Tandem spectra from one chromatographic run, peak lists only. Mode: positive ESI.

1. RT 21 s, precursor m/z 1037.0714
strong (>30%): 116.069 922.011
medium (5-30%): 117.074 175.118 176.123 875.809 922.129 923.018
weak (<5%): 70.099 95.026 196.028 236.058 420.823 501.166 511.845 853.137

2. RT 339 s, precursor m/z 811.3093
strong (>30%): 425.135 426.141
medium (5-30%): 184.071 301.830 308.001 321.002 350.968 423.904 425.211 427.133 514.124 543.142 544.085 666.647 688.863
weak (<5%): 142.936 215.945 293.006 409.149 556.742 651.054 675.969

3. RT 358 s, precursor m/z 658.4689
strong (>30%): 244.262
medium (5-30%): 127.032 135.067 171.116 215.117 216.861 229.140 243.306 245.267 267.195 293.108 303.015 342.827 395.039 397.108 437.195 447.975 454.338 484.342 502.975 521.157 566.124

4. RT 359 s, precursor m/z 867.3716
strong (>30%): 453.164 454.169
medium (5-30%): 80.944 214.991 218.118 281.137 423.842 437.189 439.195 453.234 453.321 454.737 455.172 456.207 456.807 457.993 485.953 576.955 663.105 723.787 768.613 821.946

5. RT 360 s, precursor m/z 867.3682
strong (>30%): 453.166
medium (5-30%): 437.190 453.227 454.171 455.168
weak (<5%): 438.194 451.963

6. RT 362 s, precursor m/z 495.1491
strong (>30%): 437.192 438.196
medium (5-30%): 84.082 162.133 168.936 173.022 184.073 197.191 223.964 252.145 303.144 319.092 331.005 335.909 347.165 350.857 391.365 393.188 398.016 436.325 437.094 461.198

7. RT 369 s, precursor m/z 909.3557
strong (>30%): 437.194 438.191 495.150
medium (5-30%): 286.987 291.073 337.273 366.190 391.857 396.871 423.507 435.251 436.102 439.205 490.363 491.129 496.155 497.147 499.163 499.238 500.161 623.114 628.550

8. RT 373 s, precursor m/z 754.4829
strong (>30%): 437.194 438.193
medium (5-30%): 184.069 185.162 203.068 220.084 276.943 285.141 335.873 339.211 340.017 340.174 385.078 425.137 435.794 439.193 449.208 478.967 507.287 521.125 625.095 670.636

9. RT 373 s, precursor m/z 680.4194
strong (>30%): 437.189 438.196
medium (5-30%): 129.984 149.131 158.904 199.172 200.031 204.928 242.284 276.960 324.960 337.272 353.143 374.791 439.204 442.204 466.915 488.757 529.083 533.151 614.346 622.111

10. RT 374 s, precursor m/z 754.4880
strong (>30%): 437.193 438.192
medium (5-30%): 184.071 200.102 270.837 270.909 272.975 280.964 306.851 337.109 339.105 357.140 359.156 417.101 437.245 438.254 440.938 567.928 578.905 626.338 627.020 656.269

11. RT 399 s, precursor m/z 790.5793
strong (>30%): 184.071 605.553 606.554
medium (5-30%): 86.092 99.113 115.074 123.115 177.149 178.111 185.083 186.080 191.177 200.989 282.913 405.202 459.245 479.128 518.347 607.424 607.557 678.334 786.598

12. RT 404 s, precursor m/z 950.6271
strong (>30%): 496.340 497.347 518.322
medium (5-30%): 104.105 158.019 184.072 203.077 296.203 363.317 459.288 498.267 498.349 499.269 500.394 518.400 519.327 520.341 534.306 768.092 905.478 913.271 929.079

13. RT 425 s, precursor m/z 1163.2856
strong (>30%): 242.283
medium (5-30%): 168.038 204.086 243.290 244.287 370.275 434.251 458.342 465.245 532.330 536.793 540.382 607.003 648.971 765.371 778.011 782.632 839.663 854.468 868.934 922.011 1013.069

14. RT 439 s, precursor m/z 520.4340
strong (>30%): 184.074 242.284
medium (5-30%): 104.133 124.996 129.115 133.083 135.115 164.940 191.103 194.113 217.189 231.092 243.287 284.185 285.202 319.192 339.295 373.965 419.239 439.066 491.376 518.266

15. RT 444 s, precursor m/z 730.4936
strong (>30%): 184.072
medium (5-30%): 84.082 92.922 109.100 113.131 115.042 140.065 146.093 151.009 171.064 261.179 268.262 282.280 407.221 455.339 487.282 543.520 546.344 589.625 617.519 618.092 668.507

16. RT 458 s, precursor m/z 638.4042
strong (>30%): 184.073
medium (5-30%): 86.092 120.987 168.041 171.072 186.077 218.912 242.919 242.953 265.272 300.174 319.203 333.142 357.264 427.197 451.263 477.359 480.378 525.372 578.322 612.156 638.398

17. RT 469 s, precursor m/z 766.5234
strong (>30%): 184.072 467.380
medium (5-30%): 120.963 142.120 146.981 186.077 264.266 348.853 351.272 410.329 437.198 468.379 507.405 508.409 589.476 590.479 607.490 608.496 626.520 627.534 628.537 763.632

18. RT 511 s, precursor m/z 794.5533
strong (>30%): 184.071 535.432 536.438 606.555
medium (5-30%): 109.100 156.113 185.080 264.008 319.306 341.300 342.297 356.292 495.398 495.429 496.413 603.530 605.543 607.553 617.514 618.496 635.525 792.468

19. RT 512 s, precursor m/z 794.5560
strong (>30%): 184.073
medium (5-30%): 109.098 137.136 185.085 185.104 186.077 207.151 343.225 465.177 495.401 496.408 535.440 536.440 605.550 606.554 607.558 618.518 636.419 636.531 653.556 738.549 783.512

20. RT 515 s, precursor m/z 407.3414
strong (>30%): 407.342
medium (5-30%): 133.085 184.073 195.121 264.263 391.343
weak (<5%): 89.058 124.993 134.087 137.133 141.159 150.074 177.111 191.174 245.232 268.308 304.262 317.128 333.291 348.236 371.389 388.989

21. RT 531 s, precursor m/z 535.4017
strong (>30%): 283.264 397.367 398.370
medium (5-30%): 89.060 92.077 111.077 130.086 133.084 166.078 177.112 183.198 198.052 199.119 282.277 298.277 323.333 349.299 366.374 377.174 400.956 477.337 533.402

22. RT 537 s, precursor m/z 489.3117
strong (>30%): 489.314
medium (5-30%): 89.059 120.077 130.070 132.059 132.087 161.094 162.108 174.088 183.124 191.029 227.204 245.117 247.110 251.062 254.125 259.172 283.171 297.278 310.123 347.269 388.323

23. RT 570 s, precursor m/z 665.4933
strong (>30%): 264.271 665.490
medium (5-30%): 97.099 117.085 121.098 135.115 163.142 252.277 260.108 265.280 279.866 282.285 283.281 284.983 377.216 394.383 495.270 503.497 507.363 507.430 551.330 663.624

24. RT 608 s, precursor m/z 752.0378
strong (>30%): 87.041 184.072 748.625
medium (5-30%): 108.097 114.863 115.074 117.092 158.129 203.128 231.152 233.176 244.169 261.164 278.205 314.733 423.315 617.500 697.480 726.569 749.532 749.571 749.628

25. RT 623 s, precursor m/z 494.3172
strong (>30%): 253.043 309.103 365.167
medium (5-30%): 97.099 122.937 147.118 177.014 220.255 226.246 254.048 257.049 269.952 307.106 310.109 319.224 365.226 366.177 383.186 405.335 408.776 426.791 451.327

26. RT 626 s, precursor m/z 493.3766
strong (>30%): 133.065 253.044 309.104 405.326 406.329 433.320 434.325 451.337
medium (5-30%): 123.061 127.962 164.981 177.012 177.126 188.047 293.951 297.004 327.252 392.284 407.327 407.364 452.331 493.372

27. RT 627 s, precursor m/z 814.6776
strong (>30%): 184.074
medium (5-30%): 87.040 88.046 89.062 108.087 109.102 117.090 207.998 208.136 223.163 264.269 264.298 265.275 291.220 605.603 616.600 633.576 634.622 635.612 782.567 796.693 812.615

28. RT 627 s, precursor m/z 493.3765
strong (>30%): 309.103 405.324 406.333 433.321 451.332
medium (5-30%): 109.100 121.086 127.111 133.065 177.089 197.127 249.172 253.038 255.039 354.340 363.173 365.169 382.358 407.329 434.322 435.322 452.334

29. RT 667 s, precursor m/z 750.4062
strong (>30%): 709.381 710.386 711.380
medium (5-30%): 81.070 87.042 145.081 157.122 181.089 184.072 233.189 308.285 605.553 605.595 620.537 654.718 711.455 712.386 747.471
weak (<5%): 261.157 319.220 635.592 713.375

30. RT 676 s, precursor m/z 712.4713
strong (>30%): 363.173 419.235
medium (5-30%): 111.092 117.092 137.131 151.109 151.156 165.090 189.078 193.158 221.154 308.109 364.176 420.240 475.297 475.346 476.297 576.523 645.531 646.548 692.533 710.630

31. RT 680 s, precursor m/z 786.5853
strong (>30%): 184.070
medium (5-30%): 89.042 124.087 151.921 203.122 215.161 229.159 291.205 291.228 311.230 315.019 391.228 538.406 565.492 641.511 645.548 724.488 780.543 782.565 783.565 783.694 784.573

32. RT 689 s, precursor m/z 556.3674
strong (>30%): 82.922 87.042 118.099 133.080 184.884 221.140 225.049 226.949 227.261 241.093 256.918 283.176 298.314 327.202 416.992 473.402 515.416 521.226 553.843 554.427 554.511 554.570

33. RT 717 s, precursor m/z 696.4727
strong (>30%): 511.256 567.320 568.326 623.381 624.383
medium (5-30%): 117.085 121.059 135.085 149.094 226.949 307.109 363.179 455.195 455.253 456.198 512.265 567.435 623.494 625.382 679.439 693.454 694.622

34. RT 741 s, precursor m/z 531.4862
strong (>30%): 531.486
medium (5-30%): 53.967 122.110 149.013 161.095 183.115 196.848 200.122 209.136 213.090 222.145 235.114 241.222 262.139 264.271 269.287 282.277 329.240 459.226 526.373 528.549 529.407

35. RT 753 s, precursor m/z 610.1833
strong (>30%): 221.082 239.094 285.009 299.060 355.072 356.070
medium (5-30%): 149.044 151.041 241.088 268.299 281.051 282.283 283.263 286.011 300.063 301.057 310.311 344.970 357.072 400.982 415.032 416.041

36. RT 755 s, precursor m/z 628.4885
strong (>30%): 313.269 560.498 561.505
medium (5-30%): 103.034 133.097 137.138 147.015 147.121 149.134 157.095 199.080 230.989 238.924 253.256 265.266 280.255 283.275 313.212 314.335 338.275 575.503 586.411

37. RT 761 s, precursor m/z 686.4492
strong (>30%): 560.502 561.504
medium (5-30%): 149.127 151.122 177.113 222.086 223.130 251.193 256.126 277.147 285.162 285.246 293.310 336.366 369.348 373.232 524.964 535.330 560.581 638.403 666.450 684.594

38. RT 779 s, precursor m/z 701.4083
strong (>30%): 184.073
medium (5-30%): 131.034 147.012 157.118 161.148 173.116 175.163 205.102 221.144 225.267 228.885 266.858 342.301 347.251 355.074 366.849 385.228 495.287 560.499 663.455 685.426 699.663

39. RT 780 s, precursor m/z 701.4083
strong (>30%): 184.073
medium (5-30%): 87.043 117.092 159.103 161.077 161.135 175.134 184.001 184.122 185.074 186.116 200.130 204.124 258.175 283.265 363.290 417.248 461.466 495.249 496.267 552.348 701.399

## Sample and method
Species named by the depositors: Homo sapiens
Acquired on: maXis
Preparation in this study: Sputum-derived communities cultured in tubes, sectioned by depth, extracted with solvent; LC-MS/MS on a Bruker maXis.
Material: sputum culture section
Treatment: tobramycin
Title: 3D WinCF Tubes
MassIVE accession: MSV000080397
